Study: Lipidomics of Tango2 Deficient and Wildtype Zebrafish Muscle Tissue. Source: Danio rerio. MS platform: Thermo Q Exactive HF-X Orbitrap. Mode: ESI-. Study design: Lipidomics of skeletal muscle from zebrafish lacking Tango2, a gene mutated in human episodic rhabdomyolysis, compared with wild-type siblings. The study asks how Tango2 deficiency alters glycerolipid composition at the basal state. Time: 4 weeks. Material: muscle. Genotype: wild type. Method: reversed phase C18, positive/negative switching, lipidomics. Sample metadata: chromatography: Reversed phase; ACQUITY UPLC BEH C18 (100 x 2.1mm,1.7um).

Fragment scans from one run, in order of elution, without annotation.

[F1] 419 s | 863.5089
[60.9259,77]
[100.9185,39]
[213.0145,100]
[319.9062,43]
[393.9213,47]
[701.5930,73]

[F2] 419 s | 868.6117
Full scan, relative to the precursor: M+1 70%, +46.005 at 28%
[60.9232,34]
[281.2493,100]
[295.2455,11]
[301.7112,14]
[347.2593,30]
[379.2899,12]
[701.6365,25]

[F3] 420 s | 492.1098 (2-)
[60.5734,11]
[96.9593,10]
[184.8758,8]
[202.8430,8]
[202.8868,17]
[217.8664,9]
[219.0998,13]
[219.1250,21]
[220.8531,100]
[456.1328,69]

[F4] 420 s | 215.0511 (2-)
[125.8725,100]
[126.8800,8]
[128.9951,6]
[157.8626,32]
[166.9921,13]
[170.8704,5]
[182.8602,20]
[194.9879,21]
[195.0072,5]
[219.1311,4]

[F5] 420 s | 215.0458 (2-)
[125.8725,100]
[126.8800,7]
[128.9952,6]
[157.8628,27]
[159.0418,5]
[166.9924,12]
[182.8594,19]
[194.9870,21]
[195.0063,5]
[219.1125,9]

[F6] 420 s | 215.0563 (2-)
[122.8934,5]
[125.8724,100]
[126.8806,6]
[128.9954,6]
[157.8624,29]
[166.9923,14]
[182.8596,18]
[194.9873,23]
[195.0066,5]
[219.1029,10]

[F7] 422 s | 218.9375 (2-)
[129.8665,20]
[160.8417,100]
[170.9869,20]
[174.9895,58]
[178.9926,32]
[190.9928,20]
[198.9815,32]
[198.9996,25]
[201.8344,31]
[215.4242,68]

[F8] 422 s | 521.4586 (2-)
[60.9265,18]
[60.9295,11]
[62.2300,8]
[62.2361,8]
[109.3340,9]
[125.2702,8]
[160.8417,11]
[235.4819,8]
[301.7043,21]
[521.4585,100]

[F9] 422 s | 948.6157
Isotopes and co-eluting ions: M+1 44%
[76.0954,30]
[81.9905,34]
[266.2200,38]
[281.2500,100]
[304.3215,34]
[376.9903,32]

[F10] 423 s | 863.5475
[60.9282,68]
[213.0152,100]
[435.0241,36]
[436.5216,32]
[444.6761,33]
[675.5150,43]
[702.1166,56]

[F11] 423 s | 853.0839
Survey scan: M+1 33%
[60.0563,16]
[260.3125,17]
[279.2346,42]
[281.8986,17]
[342.3680,20]
[365.2662,25]
[445.1628,19]
[717.6133,21]
[744.5102,17]
[853.0820,100]

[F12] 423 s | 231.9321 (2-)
[99.9249,89]
[100.9327,38]
[115.9200,66]
[116.9276,47]
[127.8695,86]
[129.9355,38]
[143.9513,53]
[175.9415,100]
[186.9344,52]
[187.9416,68]

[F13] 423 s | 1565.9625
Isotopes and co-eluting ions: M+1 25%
[150.6225,29]
[218.9937,56]
[219.0201,100]
[395.7401,30]
[506.4023,31]

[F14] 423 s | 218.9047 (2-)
[158.8927,14]
[160.8416,100]
[170.9865,24]
[174.9898,63]
[175.0369,16]
[178.9920,27]
[190.9919,15]
[198.9813,23]
[198.9994,43]
[201.8350,32]

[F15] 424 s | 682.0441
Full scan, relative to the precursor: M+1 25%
[60.9265,13]
[143.0107,18]
[160.8410,8]
[213.0149,36]
[229.0108,6]
[301.7035,13]
[453.0335,100]
[561.7830,6]
[650.0545,10]
[682.0408,50]

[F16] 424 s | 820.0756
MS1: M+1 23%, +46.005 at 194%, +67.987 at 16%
[681.5524,19]
[722.5399,19]
[816.2695,24]
[820.0723,100]

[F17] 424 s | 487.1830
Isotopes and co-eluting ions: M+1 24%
[60.9259,7]
[73.0397,76]
[85.0398,8]
[93.9948,4]
[173.0573,12]
[259.1067,100]
[308.6775,4]
[487.1824,60]

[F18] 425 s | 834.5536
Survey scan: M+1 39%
[60.9275,77]
[114.8530,29]
[131.8553,28]
[255.2335,100]
[347.2593,71]
[702.0751,65]

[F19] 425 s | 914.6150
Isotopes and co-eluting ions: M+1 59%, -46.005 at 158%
[128.1497,23]
[259.8757,21]
[281.2476,100]
[347.2610,50]
[702.1244,31]
[844.8276,22]

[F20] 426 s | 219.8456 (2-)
[129.8665,2]
[159.8932,1]
[160.8416,9]
[166.8665,1]
[184.8755,1]
[201.8349,3]
[201.8797,1]
[202.8873,2]
[219.8455,100]

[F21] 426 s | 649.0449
[60.9257,3]
[60.9289,2]
[213.0140,2]
[347.0105,2]
[367.0200,2]
[387.0281,2]
[435.0225,18]
[580.0588,2]
[629.0444,3]
[649.0461,100]

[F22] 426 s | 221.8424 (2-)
[161.8938,1]
[162.8386,12]
[176.8365,2]
[186.8729,1]
[202.8865,1]
[203.8318,3]
[203.8758,1]
[204.8834,1]
[218.9189,1]
[221.8425,100]

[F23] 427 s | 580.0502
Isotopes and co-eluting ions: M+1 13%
[60.9287,1]
[215.1324,2]
[215.1655,8]
[215.2011,3]
[301.7129,2]
[367.0342,8]
[491.0484,2]
[559.0407,1]
[560.0475,2]
[580.0502,100]

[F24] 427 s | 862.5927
[213.0155,60]
[219.1022,100]
[454.1972,24]

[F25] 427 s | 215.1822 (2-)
[125.8725,100]
[126.8804,6]
[128.9950,5]
[153.1281,4]
[157.8626,28]
[166.9922,10]
[170.8707,5]
[182.8587,16]
[194.9878,17]
[219.1107,8]

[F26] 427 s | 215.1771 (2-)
[122.8934,4]
[125.8725,100]
[126.8801,6]
[128.9948,6]
[157.8625,28]
[159.0425,4]
[166.9922,11]
[170.8701,4]
[182.8588,14]
[194.9871,18]

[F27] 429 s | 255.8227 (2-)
[219.8455,100]

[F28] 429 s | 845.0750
[59.0127,14]
[60.9258,31]
[78.9581,21]
[79.0386,11]
[257.2267,22]
[275.2017,87]
[301.2176,100]
[302.2218,18]
[701.3362,14]
[845.0789,27]

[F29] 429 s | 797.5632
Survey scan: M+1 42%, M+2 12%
[60.0878,4]
[96.9594,6]
[106.0865,5]
[283.2650,100]
[295.9858,4]
[301.7073,8]
[354.8169,4]
[513.2888,9]
[797.5602,54]

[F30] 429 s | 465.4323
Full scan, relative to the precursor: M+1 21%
[96.9590,2]
[125.8729,2]
[146.9382,2]
[154.1771,1]
[168.8911,2]
[215.8764,14]
[226.0658,1]
[347.7454,1]
[424.9861,2]
[465.4320,100]

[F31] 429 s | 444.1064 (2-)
[160.8416,100]
[162.8386,15]
[215.8501,5]
[215.8759,16]
[409.1413,4]
[444.1065,47]

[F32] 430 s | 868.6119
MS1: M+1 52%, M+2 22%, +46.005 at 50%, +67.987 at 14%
[78.9581,9]
[99.9995,5]
[215.7556,8]
[215.7810,43]
[281.2489,100]
[347.2584,28]
[361.2749,8]
[365.2711,4]
[662.4826,5]
[852.2272,5]

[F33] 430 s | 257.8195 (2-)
[215.9738,4]
[219.8455,48]
[221.8424,100]

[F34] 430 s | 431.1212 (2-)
[160.8414,6]
[173.0577,45]
[187.0964,7]
[199.0375,62]
[215.9643,41]
[231.0117,6]
[231.0750,100]
[390.9911,11]
[411.0007,13]
[431.1215,15]

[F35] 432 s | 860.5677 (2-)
[60.9273,70]
[82.4570,25]
[119.5477,24]
[128.7347,24]
[160.8407,25]
[281.2496,91]
[347.2583,100]
[365.2711,31]
[702.3954,43]
[786.7050,24]

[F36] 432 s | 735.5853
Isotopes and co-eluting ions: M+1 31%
[62.0379,67]
[66.9235,72]
[66.9356,72]
[467.9330,72]
[633.5764,100]

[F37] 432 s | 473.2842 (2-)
[60.5735,4]
[162.8380,4]
[184.3474,4]
[205.1579,5]
[219.1131,16]
[303.7476,4]
[392.9790,4]
[412.9894,6]
[452.9860,4]
[473.2834,100]

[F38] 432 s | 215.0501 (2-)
[125.8724,100]
[126.8804,5]
[128.9954,4]
[153.1282,4]
[157.8623,30]
[166.9917,12]
[182.8593,19]
[194.9875,25]
[195.0065,5]
[219.0903,5]

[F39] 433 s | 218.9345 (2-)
[129.8667,20]
[160.8416,100]
[170.9869,23]
[174.9894,57]
[175.0366,21]
[178.9926,34]
[190.9920,27]
[198.9817,29]
[198.9996,39]
[201.8345,39]

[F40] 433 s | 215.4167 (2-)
[125.8725,100]
[126.8805,7]
[128.9951,4]
[157.8625,28]
[159.0417,3]
[166.9915,9]
[170.8708,4]
[182.8592,10]
[194.9878,14]
[219.1095,5]

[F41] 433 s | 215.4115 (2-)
[60.9288,4]
[125.8725,100]
[126.8801,7]
[128.9948,4]
[157.8626,26]
[166.9923,7]
[170.8703,5]
[182.8602,9]
[194.9872,13]
[195.0076,4]

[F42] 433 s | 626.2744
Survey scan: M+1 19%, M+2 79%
[60.9290,11]
[160.8418,100]
[162.8380,4]
[215.0468,60]
[272.9019,3]
[301.7083,7]
[626.2750,32]

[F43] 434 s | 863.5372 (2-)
[125.0438,29]
[248.0807,29]
[367.0170,34]
[435.0187,100]
[504.9344,29]
[580.0471,38]
[586.0949,30]
[702.2249,38]
[702.3429,49]
[959.6000,30]

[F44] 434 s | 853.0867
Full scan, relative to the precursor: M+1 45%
[73.8813,15]
[78.9580,28]
[102.1327,16]
[152.9955,23]
[219.0023,72]
[241.0127,39]
[277.2180,100]
[678.9283,20]
[760.3137,17]
[853.0881,70]

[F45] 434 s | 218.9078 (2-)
[129.8661,19]
[160.8416,100]
[170.9869,26]
[174.9893,73]
[175.0372,18]
[178.9934,37]
[184.8771,17]
[198.9818,44]
[199.0001,35]
[201.8342,29]

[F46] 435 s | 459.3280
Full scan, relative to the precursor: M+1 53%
[215.7511,12]
[215.7768,5]
[245.0909,63]
[459.3276,100]

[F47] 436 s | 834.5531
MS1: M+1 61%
[60.9278,17]
[78.9580,8]
[113.1339,8]
[140.0107,8]
[255.2328,58]
[330.2486,6]
[347.2596,100]
[365.2706,20]
[701.2880,10]
[800.5500,13]

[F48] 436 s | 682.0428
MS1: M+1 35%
[60.9280,13]
[143.0107,22]
[160.8416,13]
[165.7968,5]
[195.0331,5]
[213.0137,36]
[239.0118,9]
[453.0337,100]
[650.0554,11]
[682.0430,51]

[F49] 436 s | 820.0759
[60.9257,21]
[60.9288,29]
[78.9583,16]
[168.0433,17]
[275.2026,44]
[277.2177,100]
[347.2620,16]
[348.2646,14]
[431.3550,15]
[820.0795,78]

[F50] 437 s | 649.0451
[60.9254,3]
[125.8727,4]
[213.0153,3]
[347.0128,4]
[367.0198,3]
[387.0244,4]
[435.0235,22]
[580.0456,3]
[629.0407,6]
[649.0466,100]

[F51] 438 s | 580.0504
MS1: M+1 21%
[53.0468,1]
[56.8944,1]
[59.9823,1]
[144.9463,1]
[367.0351,9]
[491.0437,1]
[521.4625,2]
[559.0354,2]
[560.0419,2]
[580.0504,100]

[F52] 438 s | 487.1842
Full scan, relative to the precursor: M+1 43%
[73.0397,72]
[85.0401,5]
[173.0582,9]
[181.2220,4]
[259.1069,100]
[289.1563,4]
[301.7026,6]
[457.4503,5]
[487.1835,64]

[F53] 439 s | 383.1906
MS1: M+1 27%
[84.9379,11]
[99.9249,51]
[100.9327,17]
[115.9199,17]
[116.9277,100]
[219.1061,4]
[339.1999,4]
[353.1790,3]
[371.1914,5]
[383.1900,88]

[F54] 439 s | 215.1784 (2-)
[125.8725,55]
[126.8803,4]
[128.9949,6]
[157.8627,16]
[159.0423,4]
[166.9925,11]
[182.8594,100]
[194.9876,23]
[195.0061,4]
[219.1176,6]

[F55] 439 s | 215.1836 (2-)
[125.8726,54]
[126.8803,4]
[128.9951,5]
[157.8626,16]
[166.9926,14]
[182.8592,100]
[194.9874,19]
[195.0063,5]
[197.1193,4]
[219.1047,5]

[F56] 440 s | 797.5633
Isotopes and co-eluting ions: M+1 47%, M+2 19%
[96.9594,3]
[215.8834,18]
[283.2648,100]
[513.2889,8]
[797.5615,42]

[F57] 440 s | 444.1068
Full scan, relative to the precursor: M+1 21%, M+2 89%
[160.8416,100]
[409.1370,4]
[444.1066,41]

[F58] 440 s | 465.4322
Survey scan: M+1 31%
[96.9593,1]
[103.9274,1]
[202.1813,1]
[215.9774,3]
[216.0037,3]
[465.4320,100]

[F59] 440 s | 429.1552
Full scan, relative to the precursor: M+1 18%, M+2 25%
[161.8937,8]
[162.8930,100]
[215.9988,3]
[216.0259,3]
[429.1554,89]

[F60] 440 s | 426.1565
[96.9590,4]
[158.8927,13]
[159.8934,100]
[215.9984,10]
[426.1562,98]
